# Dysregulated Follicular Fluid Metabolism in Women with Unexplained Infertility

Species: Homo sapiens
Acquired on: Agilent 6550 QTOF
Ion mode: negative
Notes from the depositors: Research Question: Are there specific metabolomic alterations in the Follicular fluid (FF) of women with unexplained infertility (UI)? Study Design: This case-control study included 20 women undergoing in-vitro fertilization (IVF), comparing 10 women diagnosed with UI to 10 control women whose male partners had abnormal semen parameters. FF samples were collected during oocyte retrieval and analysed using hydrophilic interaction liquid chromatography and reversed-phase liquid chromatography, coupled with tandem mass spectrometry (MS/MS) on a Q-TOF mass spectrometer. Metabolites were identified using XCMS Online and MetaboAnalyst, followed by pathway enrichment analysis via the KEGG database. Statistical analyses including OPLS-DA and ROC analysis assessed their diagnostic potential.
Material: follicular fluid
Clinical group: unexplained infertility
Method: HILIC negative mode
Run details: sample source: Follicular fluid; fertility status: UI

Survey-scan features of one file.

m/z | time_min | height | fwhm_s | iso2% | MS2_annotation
298.8868 | 1.33 | 2.6e3 | 12 | - |
286.8597 | 1.33 | 2.4e3 | 11 | - |
288.8577 | 1.33 | 2.2e3 | 11 | - |
280.1025 | 1.33 | 2.1e3 | 16 | - |
160.0594 | 1.33 | 1.9e3 | 17 | - |
263.0380 | 1.33 | 1.7e3 | 16 | - |
150.8858 | 1.33 | 1.4e3 | 34 | - |
423.0904 | 1.33 | 1.4e3 | 11 | - |
364.8757 | 1.36 | 2.0e3 | 17 | - |
266.8028 | 1.36 | 1.9e3 | 21 | - |
382.9356 | 1.36 | 1.2e3 | 14 | - |
246.9605 | 1.42 | 2.0e4 | 22 | - |
256.9889 | 1.42 | 9.4e3 | 22 | - |
304.9189 | 1.42 | 5.6e3 | 22 | - |
189.0018 | 1.42 | 5.1e3 | 21 | - |
314.9474 | 1.42 | 4.7e3 | 20 | - |
324.9763 | 1.42 | 4.4e3 | 19 | - |
400.8500 | 1.42 | 2.4e3 | 22 | - |
305.9179 | 1.42 | 2.3e3 | 22 | - |
165.0033 | 1.42 | 1.9e3 | 20 | - |
360.0987 | 1.42 | 1.8e3 | 19 | - |
302.9897 | 1.42 | 1.6e3 | 17 | - |
293.0972 | 1.42 | 1.6e3 | 24 | - |
386.9461 | 1.42 | 1.4e3 | 29 | - |
292.9655 | 1.42 | 1.4e3 | 20 | - |
497.1248 | 1.42 | 1.4e3 | 14 | - |
684.9394 | 1.42 | 1.2e3 | 21 | - |
402.8481 | 1.42 | 1.2e3 | 20 | - |
167.0206 | 1.52 | 2.4e6 | 20 | 1 | C5H3N4O3-
357.0315 | 1.52 | 5.2e5 | 20 | - | C10H6N8NaO6-
335.0494 | 1.52 | 3.6e5 | 13 | - | C10H7N8O6-
547.0410 | 1.52 | 6.5e4 | 13 | - |
737.0510 | 1.52 | 4.4e4 | 13 | - |
224.9787 | 1.52 | 3.7e4 | 24 | - |
414.9890 | 1.52 | 2.5e4 | 20 | 33 |
400.9941 | 1.52 | 2.3e4 | 20 | - |
124.0118 | 1.52 | 1.7e4 | 16 | - |
379.0117 | 1.52 | 1.7e4 | 17 | - |
226.9757 | 1.52 | 1.2e4 | 22 | - |
170.8321 | 1.52 | 1.0e4 | 22 | - |
338.1165 | 1.52 | 9.6e3 | 17 | - |
172.8300 | 1.52 | 9.3e3 | 22 | - |
604.9981 | 1.52 | 9.3e3 | 16 | - |
550.1333 | 1.52 | 8.4e3 | 20 | - |
572.1166 | 1.52 | 7.6e3 | 17 | - |
168.8348 | 1.52 | 7.2e3 | 28 | - |
235.0069 | 1.52 | 7.0e3 | 22 | - |
436.9701 | 1.52 | 6.4e3 | 22 | - |
662.9571 | 1.52 | 4.9e3 | 16 | - |
314.0167 | 1.52 | 4.1e3 | 16 | - |
418.9994 | 1.52 | 3.8e3 | 24 | - |
174.8272 | 1.52 | 3.6e3 | 30 | - |
606.9937 | 1.52 | 3.5e3 | 13 | - |
474.9439 | 1.52 | 3.2e3 | 20 | - |
427.1004 | 1.52 | 3.0e3 | 22 | - |
303.9182 | 1.52 | 2.8e3 | 22 | - |
296.9780 | 1.52 | 2.6e3 | 20 | - |
438.9661 | 1.52 | 2.3e3 | 20 | - |
405.1164 | 1.52 | 1.6e3 | 20 | - |
476.9619 | 1.52 | 1.5e3 | 27 | - |
504.0257 | 1.52 | 1.5e3 | 13 | - |
123.0083 | 1.52 | 1.4e3 | 23 | - |
373.0092 | 1.57 | 5.2e3 | 16 | - |
166.0128 | 1.57 | 4.0e3 | 17 | - |
183.0150 | 1.57 | 3.7e3 | 22 | - |
335.9282 | 1.57 | 3.6e3 | 27 | - |
373.9014 | 1.57 | 3.2e3 | 23 | - |
337.9259 | 1.57 | 2.4e3 | 23 | - |
476.0692 | 1.57 | 2.3e3 | 12 | - |
299.9511 | 1.57 | 2.1e3 | 18 | - |
292.8930 | 1.57 | 1.7e3 | 22 | - |
315.8310 | 1.57 | 1.6e3 | 16 | - |
410.9670 | 1.57 | 1.5e3 | 20 | - |
375.8982 | 1.57 | 1.5e3 | 22 | - |
430.9577 | 1.57 | 1.3e3 | 28 | - |
219.8446 | 1.64 | 4.7e4 | 23 | - |
257.8182 | 1.64 | 3.2e4 | 23 | 27 |
255.8211 | 1.64 | 3.2e4 | 23 | - |
221.8416 | 1.64 | 2.9e4 | 23 | 21 |
184.8751 | 1.64 | 4.8e3 | 23 | - |
286.9490 | 1.64 | 3.3e3 | 18 | - |
371.9049 | 1.64 | 3.2e3 | 23 | - |
263.8505 | 1.64 | 3.1e3 | 23 | 85 |
220.8444 | 1.64 | 3.1e3 | 16 | - |
282.9370 | 1.64 | 2.9e3 | 22 | - |
217.8491 | 1.64 | 2.4e3 | 23 | - |
186.8725 | 1.64 | 2.3e3 | 23 | - |
276.9199 | 1.64 | 2.2e3 | 18 | - |
340.8953 | 1.64 | 2.2e3 | 20 | - |
398.8533 | 1.64 | 2.0e3 | 30 | - |
167.8358 | 1.64 | 2.0e3 | 23 | - |
278.9181 | 1.64 | 2.0e3 | 12 | - |
256.8202 | 1.64 | 1.9e3 | 16 | - |
171.8309 | 1.64 | 1.9e3 | 29 | - |
253.8253 | 1.64 | 1.9e3 | 21 | - |
342.8918 | 1.64 | 1.8e3 | 20 | - |
161.8460 | 1.64 | 1.8e3 | 30 | - |
157.8624 | 1.64 | 1.7e3 | 38 | - |
177.8439 | 1.64 | 1.5e3 | 38 | - |
142.0651 | 1.69 | 3.6e3 | 36 | - |
207.8358 | 1.69 | 2.7e3 | 30 | - |
169.8334 | 1.69 | 2.4e3 | 36 | - |
205.8383 | 1.69 | 2.3e3 | 32 | - |
286.0588 | 1.72 | 1.4e4 | 16 | - |
205.9984 | 1.72 | 8.6e3 | 13 | - |
344.0158 | 1.72 | 5.7e3 | 13 | - |
380.0182 | 1.72 | 5.2e3 | 11 | - |
236.0144 | 1.72 | 4.9e3 | 11 | - |
439.1274 | 1.72 | 3.4e3 | 11 | - |
343.8983 | 1.72 | 2.3e3 | 14 | - |
146.0454 | 1.80 | 3.1e5 | 11 | 1 |
128.0345 | 1.80 | 4.7e4 | 13 | - |
315.0798 | 1.80 | 4.5e4 | 11 | - |
102.0551 | 1.80 | 4.5e4 | 13 | - |
359.0440 | 1.80 | 3.9e4 | 11 | - |
204.0029 | 1.80 | 3.5e4 | 13 | - |
225.9853 | 1.80 | 3.5e4 | 13 | - |
482.1006 | 1.80 | 2.9e4 | 13 | - |
504.0827 | 1.80 | 1.4e4 | 13 | - |
353.0272 | 1.80 | 1.3e4 | 11 | - |
227.9821 | 1.80 | 1.0e4 | 13 | - |
526.0646 | 1.80 | 8.4e3 | 13 | - |
219.9684 | 1.80 | 6.8e3 | 13 | - |
283.9435 | 1.80 | 5.7e3 | 15 | - |
338.0620 | 1.80 | 4.7e3 | 11 | - |
584.1907 | 1.80 | 4.2e3 | 21 | - |
285.9414 | 1.80 | 3.6e3 | 13 | - |
103.9194 | 1.80 | 3.2e3 | 36 | - |
214.0298 | 1.80 | 3.1e3 | 11 | - |
221.9653 | 1.80 | 2.3e3 | 14 | - |
341.9013 | 1.80 | 2.3e3 | 13 | - |
266.0011 | 1.80 | 1.9e3 | 13 | - |
396.1222 | 1.80 | 1.6e3 | 51 | - |
277.9263 | 1.80 | 1.4e3 | 13 | - |
642.1487 | 1.87 | 1.6e3 | 14 | - |
141.8682 | 1.92 | 2.0e3 | 37 | - |
604.1199 | 1.96 | 4.5e3 | 11 | 17 |
626.1003 | 1.96 | 1.7e3 | 11 | - |
270.7970 | 1.96 | 1.5e3 | 51 | - |
103.0391 | 2.02 | 3.1e4 | 11 | - |
227.9038 | 2.02 | 2.0e4 | 17 | 64 |
160.9976 | 2.02 | 1.7e4 | 12 | - |
215.0718 | 2.02 | 1.4e4 | 10 | - |
229.0683 | 2.02 | 1.4e4 | 9 | - |
171.0256 | 2.02 | 9.2e3 | 13 | - |
162.9949 | 2.02 | 5.3e3 | 12 | - |
214.0760 | 2.02 | 4.3e3 | 10 | - |
259.9964 | 2.02 | 2.7e3 | 10 | - |
232.9962 | 2.02 | 2.3e3 | 12 | - |
222.9691 | 2.02 | 2.3e3 | 13 | - |
231.0442 | 2.02 | 2.1e3 | 10 | - |
281.0076 | 2.02 | 1.9e3 | 10 | - |
287.9151 | 2.02 | 1.9e3 | 12 | - |
291.0373 | 2.02 | 1.8e3 | 9 | - |
297.0584 | 2.02 | 1.5e3 | 19 | - |
225.9077 | 2.02 | 1.3e3 | 20 | - |
192.9342 | 2.02 | 1.2e3 | 13 | - |
231.8977 | 2.05 | 1.8e3 | 14 | - |
212.9397 | 2.05 | 1.8e3 | 15 | - |
275.0852 | 2.07 | 1.4e3 | 30 | - |
245.0919 | 2.08 | 1.8e3 | 86 | - |
275.0877 | 2.12 | 1.9e3 | 42 | - |
154.9274 | 2.12 | 1.8e3 | 102 | - |
366.0559 | 2.20 | 4.7e3 | 10 | - |
218.0671 | 2.20 | 1.8e3 | 11 | - |
368.0526 | 2.20 | 1.6e3 | 11 | - |
290.0870 | 2.20 | 1.3e3 | 11 | - |
388.0382 | 2.20 | 1.2e3 | 10 | - |
308.0977 | 2.24 | 1.0e4 | 11 | - |
220.8458 | 2.27 | 1.3e3 | 84 | - |
241.9196 | 2.27 | 1.2e3 | 16 | - |
163.8431 | 2.29 | 1.6e3 | 105 | - |
127.8692 | 2.32 | 1.3e3 | 84 | - |
558.1746 | 2.41 | 1.4e4 | 13 | 9 |
205.8383 | 2.41 | 3.3e3 | 94 | - |
616.1325 | 2.41 | 2.8e3 | 13 | 41 |
130.8879 | 2.42 | 1.6e3 | 66 | - |
338.1167 | 2.44 | 7.5e3 | 12 | 6 |
360.0986 | 2.44 | 1.5e3 | 12 | - |
186.8724 | 2.44 | 1.2e3 | 47 | - |
161.8466 | 2.47 | 2.0e3 | 93 | - |
164.9261 | 2.51 | 3.7e3 | 120 | - |
156.8949 | 2.52 | 2.7e3 | 99 | - |
494.1121 | 2.52 | 2.5e3 | 23 | - |
436.1534 | 2.59 | 6.3e3 | 23 | - |
146.8656 | 2.59 | 5.2e3 | 87 | - |
179.8406 | 2.61 | 1.6e3 | 159 | - |
185.0556 | 2.63 | 2.2e3 | 8 | - |
141.8894 | 2.63 | 1.1e3 | 128 | - |
154.8978 | 2.64 | 4.5e3 | 89 | - |
166.9228 | 2.64 | 1.7e3 | 48 | - |
116.9275 | 2.66 | 1.2e3 | 109 | - |
178.9766 | 2.69 | 1.9e3 | 175 | - |
128.8909 | 2.76 | 1.5e3 | 77 | - |
425.0786 | 2.78 | 3.9e3 | 10 | 11 |
447.0613 | 2.78 | 1.5e3 | 12 | - |
166.8325 | 2.78 | 1.4e3 | 65 | - |
144.8687 | 2.80 | 6.5e3 | 86 | - |
207.8355 | 2.81 | 3.1e3 | 92 | - |
200.8041 | 2.81 | 2.0e3 | 101 | - |
148.8623 | 2.86 | 2.2e3 | 69 | - |
166.9224 | 2.95 | 1.5e3 | 75 | - |
308.0991 | 3.00 | 1.2e3 | 14 | - |
196.8103 | 3.01 | 3.3e3 | 320 | - |
211.9699 | 3.10 | 6.1e3 | 13 | - |
245.0925 | 3.10 | 1.3e3 | 38 | - |
461.0762 | 3.10 | 1.2e3 | 13 | - |
132.0293 | 3.12 | 4.7e4 | 13 | 1 |
189.9867 | 3.12 | 7.8e3 | 13 | 36 |
205.9533 | 3.12 | 4.5e3 | 14 | - |
439.0946 | 3.12 | 3.6e3 | 13 | 15 |
287.0474 | 3.12 | 3.6e3 | 11 | - |
136.8622 | 3.12 | 2.7e3 | 13 | - |
154.0113 | 3.12 | 2.3e3 | 13 | - |
213.9670 | 3.12 | 1.9e3 | 13 | - |
331.0107 | 3.12 | 1.3e3 | 8 | - |
115.0020 | 3.15 | 2.2e3 | 15 | - |
269.9270 | 3.15 | 1.3e3 | 13 | - |
288.1181 | 3.17 | 1.5e3 | 13 | - |
132.9957 | 3.21 | 1.2e3 | 137 | - |
454.1273 | 3.24 | 6.6e3 | 14 | - |
476.1093 | 3.24 | 2.5e3 | 14 | - |
527.0006 | 3.28 | 1.6e3 | 16 | 67 |
425.0803 | 3.30 | 1.3e5 | 13 | 9 |
447.0616 | 3.30 | 3.5e4 | 13 | 10 |
469.0432 | 3.30 | 9.3e3 | 13 | 14 |
463.0271 | 3.30 | 3.5e3 | 13 | - |
223.8390 | 3.30 | 1.5e3 | 86 | - |
272.0873 | 3.30 | 1.4e3 | 11 | - |
306.0739 | 3.30 | 1.4e3 | 13 | - |
304.0595 | 3.31 | 3.3e3 | 13 | - |
458.0890 | 3.31 | 2.2e3 | 13 | - |
520.9852 | 3.31 | 1.5e3 | 13 | - |
587.1317 | 3.40 | 3.9e3 | 13 | 15 |
217.0823 | 3.45 | 1.7e3 | 12 | - |
198.8072 | 3.64 | 3.8e3 | 329 | - |
200.8043 | 3.65 | 1.9e3 | 183 | - |
468.1444 | 3.67 | 1.2e3 | 16 | - |
174.9549 | 3.69 | 6.3e3 | 126 | - |
156.8925 | 3.82 | 1.1e3 | 7 | - |
197.8075 | 3.84 | 1.8e5 | 347 | - |
195.8105 | 3.87 | 1.5e5 | 352 | - |
199.8043 | 3.94 | 8.4e4 | 339 | - |
201.8011 | 3.99 | 1.6e4 | 359 | - |
163.8425 | 3.99 | 1.2e3 | 9 | - |
125.8724 | 4.06 | 2.1e3 | 11 | - |
127.8690 | 4.06 | 1.2e3 | 15 | - |
122.8933 | 4.07 | 4.6e3 | 56 | - |
213.8883 | 4.07 | 2.2e3 | 40 | - |
296.0853 | 4.15 | 5.8e3 | 15 | - |
256.0928 | 4.15 | 2.8e3 | 18 | - |
145.0605 | 4.15 | 2.2e3 | 18 | - |
198.9247 | 4.15 | 1.4e3 | 32 | - |
274.1034 | 4.17 | 2.1e4 | 15 | - |
128.0343 | 4.17 | 3.5e3 | 15 | - |
178.9193 | 4.17 | 1.3e3 | 19 | - |
245.0925 | 4.17 | 1.2e3 | 77 | - |
148.9793 | 4.19 | 2.8e3 | 23 | - |
221.0098 | 4.20 | 2.3e3 | 15 | - |
263.0075 | 4.22 | 4.8e3 | 17 | - |
119.0339 | 4.22 | 2.3e3 | 12 | - |
187.0414 | 4.24 | 1.2e5 | 16 | 1 |
201.0369 | 4.24 | 2.7e4 | 16 | - |
307.0338 | 4.24 | 9.6e3 | 13 | 5 |
146.9813 | 4.24 | 6.9e3 | 22 | - |
115.0200 | 4.24 | 3.2e3 | 24 | - |
254.9759 | 4.24 | 1.7e3 | 17 | - |
186.0448 | 4.25 | 2.8e4 | 17 | - |
203.0128 | 4.25 | 3.4e3 | 16 | - |
232.9741 | 4.25 | 1.6e3 | 12 | - |
252.9790 | 4.27 | 5.2e3 | 19 | - |
231.9674 | 4.27 | 2.8e3 | 17 | - |
291.0559 | 4.27 | 1.7e3 | 12 | - |
218.9816 | 4.38 | 2.8e3 | 29 | - |
157.0094 | 4.38 | 2.4e3 | 28 | - |
208.9527 | 4.41 | 1.7e3 | 31 | - |
179.0550 | 4.45 | 1.4e3 | 12 | - |
118.0297 | 4.45 | 1.2e3 | 14 | - |
178.9777 | 4.52 | 1.2e3 | 22 | - |
159.8593 | 4.56 | 2.8e3 | 57 | - |
157.8620 | 4.59 | 4.4e3 | 55 | - |
215.8848 | 4.61 | 1.7e3 | 42 | - |
201.0559 | 4.76 | 1.9e3 | 12 | - |
165.0393 | 4.76 | 1.4e3 | 16 | - |
124.8902 | 4.76 | 1.3e3 | 57 | - |
103.0394 | 4.79 | 2.2e4 | 16 | - |
215.0721 | 4.79 | 2.0e3 | 7 | - |
195.0501 | 4.83 | 8.2e3 | 14 | - |
227.9042 | 4.83 | 1.5e3 | 16 | - |
178.9768 | 4.98 | 1.3e3 | 58 | - |
203.7983 | 5.00 | 1.6e3 | 277 | - |
164.9264 | 5.02 | 2.2e3 | 70 | - |
193.8145 | 5.10 | 8.2e3 | 346 | - |
223.8391 | 5.15 | 1.3e3 | 41 | - |
174.9550 | 5.25 | 5.9e3 | 293 | - |
161.8447 | 5.30 | 1.2e3 | 52 | - |
117.0550 | 5.36 | 1.4e4 | 19 | - |
145.0501 | 5.41 | 1.6e3 | 20 | - |
105.0180 | 5.51 | 1.6e3 | 16 | - |
135.0289 | 5.54 | 6.8e3 | 28 | - |
158.9780 | 5.58 | 1.2e3 | 64 | - |
119.0338 | 5.63 | 1.2e3 | 23 | - |
162.8382 | 5.97 | 3.1e4 | 553 | - |
221.8416 | 6.15 | 6.6e3 | 134 | - |
193.0873 | 6.15 | 1.3e3 | 10 | - |
131.0699 | 6.23 | 1.2e3 | 30 | - |
219.8446 | 6.29 | 9.8e3 | 133 | - |
223.8385 | 6.29 | 1.7e3 | 77 | - |
163.8396 | 6.30 | 1.5e3 | 20 | - |
643.2414 | 6.34 | 3.8e3 | 51 | - |
255.8211 | 6.35 | 6.8e3 | 237 | - |
259.8152 | 6.40 | 2.7e3 | 140 | - |
654.2739 | 6.44 | 3.7e3 | 48 | - |
644.2457 | 6.44 | 1.4e3 | 48 | - |
257.8181 | 6.47 | 7.2e3 | 234 | - |
607.2654 | 6.49 | 8.9e3 | 52 | - |
653.2706 | 6.50 | 7.9e3 | 49 | - |
368.0583 | 6.50 | 3.1e3 | 23 | - |
608.2688 | 6.55 | 3.6e3 | 56 | - |
193.0859 | 6.55 | 2.6e3 | 45 | - |
645.2411 | 6.55 | 1.5e3 | 49 | - |
309.1697 | 6.61 | 1.7e3 | 67 | - |
164.8351 | 6.69 | 9.8e3 | 539 | - |
193.0838 | 6.69 | 1.9e3 | 11 | - |
160.8412 | 6.73 | 3.2e4 | 564 | - |
117.0185 | 6.78 | 1.4e3 | 24 | - |
117.0154 | 6.89 | 1.4e3 | 11 | - |
158.8457 | 7.13 | 2.6e3 | 339 | - |
181.8367 | 7.16 | 1.4e3 | 40 | - |
275.8231 | 7.49 | 4.7e3 | 130 | - |
293.1749 | 7.55 | 1.7e3 | 67 | - |
273.8260 | 7.60 | 4.9e3 | 142 | - |
221.1173 | 7.74 | 1.7e3 | 105 | - |
179.8399 | 7.79 | 1.2e3 | 179 | - |
181.8367 | 7.79 | 1.2e3 | 76 | - |
187.0967 | 7.83 | 1.7e3 | 26 | - |
277.8203 | 7.83 | 1.6e3 | 129 | - |
129.0545 | 7.86 | 9.0e3 | 118 | - |
514.8925 | 7.93 | 3.6e3 | 61 | - |
384.9341 | 7.98 | 5.3e3 | 71 | - |
204.9699 | 7.98 | 3.9e3 | 79 | - |
154.9728 | 8.02 | 7.7e3 | 79 | - |
189.0393 | 8.02 | 2.3e3 | 23 | - |
112.9848 | 8.05 | 2.8e4 | 118 | - |
255.0861 | 8.05 | 1.9e3 | 25 | - |
650.8676 | 8.05 | 1.2e3 | 64 | - |
248.9599 | 8.07 | 1.9e4 | 83 | - |
520.9098 | 8.11 | 1.8e3 | 62 | - |
362.9397 | 8.15 | 4.0e3 | 78 | 25 |
166.8325 | 8.17 | 1.2e3 | 284 | - |
378.9173 | 8.18 | 5.4e3 | 76 | - |
498.9142 | 8.22 | 1.7e3 | 69 | - |
345.0784 | 8.33 | 3.6e3 | 25 | - |
364.0962 | 8.75 | 6.8e3 | 25 | 11 |
286.1185 | 8.75 | 3.2e3 | 23 | - |
277.1800 | 8.77 | 1.4e3 | 70 | - |
128.0343 | 8.92 | 1.3e4 | 25 | - |
169.0124 | 9.30 | 1.5e3 | 16 | - |
172.8298 | 9.35 | 1.8e4 | 278 | - |
174.8277 | 9.50 | 9.0e3 | 259 | - |
170.8323 | 9.60 | 2.2e4 | 289 | - |
168.8352 | 9.60 | 1.4e4 | 278 | - |
176.8254 | 9.64 | 2.6e3 | 240 | - |
407.2790 | 9.64 | 1.6e3 | 42 | - |
173.8302 | 9.65 | 1.7e3 | 237 | - |
169.0115 | 9.91 | 1.7e3 | 31 | - |
263.0853 | 9.92 | 1.8e4 | 42 | - |
404.1275 | 9.99 | 9.6e3 | 40 | 9 |
206.0271 | 10.05 | 1.6e3 | 30 | - |
147.0277 | 10.31 | 3.6e3 | 94 | - |
154.9935 | 10.31 | 1.2e3 | 22 | - |
162.9997 | 10.33 | 1.9e3 | 84 | - |
129.0150 | 10.33 | 1.8e3 | 13 | - |
145.0601 | 10.36 | 1.4e3 | 24 | - |
223.8381 | 10.40 | 1.6e3 | 188 | - |
136.8623 | 10.49 | 2.6e3 | 379 | - |
132.8668 | 10.52 | 5.7e3 | 425 | - |
291.0041 | 10.52 | 1.3e3 | 24 | - |
254.9843 | 10.54 | 1.4e3 | 39 | - |
176.0377 | 10.59 | 1.3e3 | 33 | - |
258.9210 | 10.63 | 1.6e3 | 90 | - |
323.0127 | 10.70 | 1.3e3 | 12 | - |
620.2996 | 10.72 | 1.2e3 | 47 | - |
171.8319 | 10.83 | 2.2e3 | 174 | - |
129.0176 | 10.86 | 2.1e3 | 86 | - |
247.0342 | 10.86 | 1.8e3 | 23 | - |
216.9881 | 10.86 | 1.7e3 | 39 | - |
228.9900 | 10.86 | 1.6e3 | 75 | - |
134.8649 | 10.95 | 6.6e3 | 434 | - |
240.9925 | 10.95 | 1.2e3 | 42 | - |
230.9873 | 10.99 | 2.8e3 | 118 | - |
317.0978 | 11.00 | 1.2e3 | 57 | - |
133.0134 | 11.05 | 1.3e3 | 132 | - |
181.0496 | 11.08 | 3.8e3 | 24 | - |
391.2839 | 11.08 | 1.9e3 | 40 | - |
224.9984 | 11.10 | 1.5e3 | 9 | - |
276.9935 | 11.11 | 1.9e3 | 18 | - |
323.0034 | 11.11 | 1.2e3 | 34 | - |
190.9957 | 11.11 | 1.2e3 | 32 | - |
264.9920 | 11.11 | 1.2e3 | 14 | - |
